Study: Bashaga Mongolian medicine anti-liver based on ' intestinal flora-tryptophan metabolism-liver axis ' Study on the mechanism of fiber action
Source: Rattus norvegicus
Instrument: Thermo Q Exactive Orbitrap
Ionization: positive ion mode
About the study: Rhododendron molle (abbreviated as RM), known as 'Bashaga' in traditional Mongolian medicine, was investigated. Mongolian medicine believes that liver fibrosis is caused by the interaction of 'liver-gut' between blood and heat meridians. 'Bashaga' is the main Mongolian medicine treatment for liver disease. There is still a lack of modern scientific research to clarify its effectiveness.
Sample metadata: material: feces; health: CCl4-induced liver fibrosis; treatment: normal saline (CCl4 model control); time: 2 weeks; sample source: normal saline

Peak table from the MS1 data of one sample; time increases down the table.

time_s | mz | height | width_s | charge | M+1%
267 | 191.1433 | 1.5e5 | 37 | - | -
270 | 316.2849 | 2.2e6 | 9 | - | -
270 | 114.0918 | 2.0e6 | 78 | - | -
270 | 326.1051 | 1.9e6 | 9 | - | -
270 | 315.2532 | 1.3e6 | 11 | 1 | 20
270 | 227.1643 | 1.3e6 | 9 | - | -
270 | 595.3490 | 1.0e6 | 22 | - | -
270 | 469.3318 | 9.9e5 | 11 | 1 | 25
270 | 411.3584 | 9.3e5 | 6 | - | -
270 | 487.3422 | 7.3e5 | 11 | 1 | 26
270 | 421.3065 | 6.3e5 | 11 | - | -
270 | 311.2369 | 6.0e5 | 17 | - | -
270 | 383.2770 | 4.6e5 | 11 | - | -
270 | 885.2419 | 4.1e5 | 6 | - | -
270 | 451.3206 | 4.1e5 | 13 | - | -
270 | 303.1706 | 3.9e5 | 11 | - | -
270 | 605.1996 | 3.9e5 | 9 | - | -
270 | 213.1487 | 3.8e5 | 11 | - | -
270 | 845.2984 | 3.5e5 | 11 | - | -
270 | 557.1657 | 3.4e5 | 6 | - | -
270 | 470.2389 | 3.3e5 | 13 | - | -
270 | 823.3170 | 3.3e5 | 11 | - | -
270 | 261.2214 | 3.3e5 | 15 | - | -
270 | 341.2477 | 2.4e5 | 9 | - | -
270 | 387.1828 | 2.1e5 | 13 | - | -
270 | 325.2163 | 1.7e5 | 52 | - | -
272 | 442.3015 | 2.0e6 | 11 | - | -
272 | 347.2583 | 1.9e6 | 9 | - | -
272 | 259.0967 | 1.2e6 | 11 | - | -
272 | 355.2955 | 1.2e6 | 9 | - | -
272 | 255.2109 | 9.5e5 | 9 | - | -
272 | 333.2637 | 9.0e5 | 13 | - | -
272 | 373.3061 | 7.7e5 | 11 | - | -
272 | 307.2634 | 5.0e5 | 33 | 1 | 22
272 | 272.2585 | 4.5e5 | 9 | - | -
272 | 425.2749 | 4.2e5 | 11 | - | -
272 | 231.1593 | 3.9e5 | 9 | - | -
272 | 447.2568 | 3.0e5 | 9 | - | -
272 | 465.3217 | 2.8e5 | 22 | - | -
272 | 328.1419 | 2.4e5 | 13 | - | -
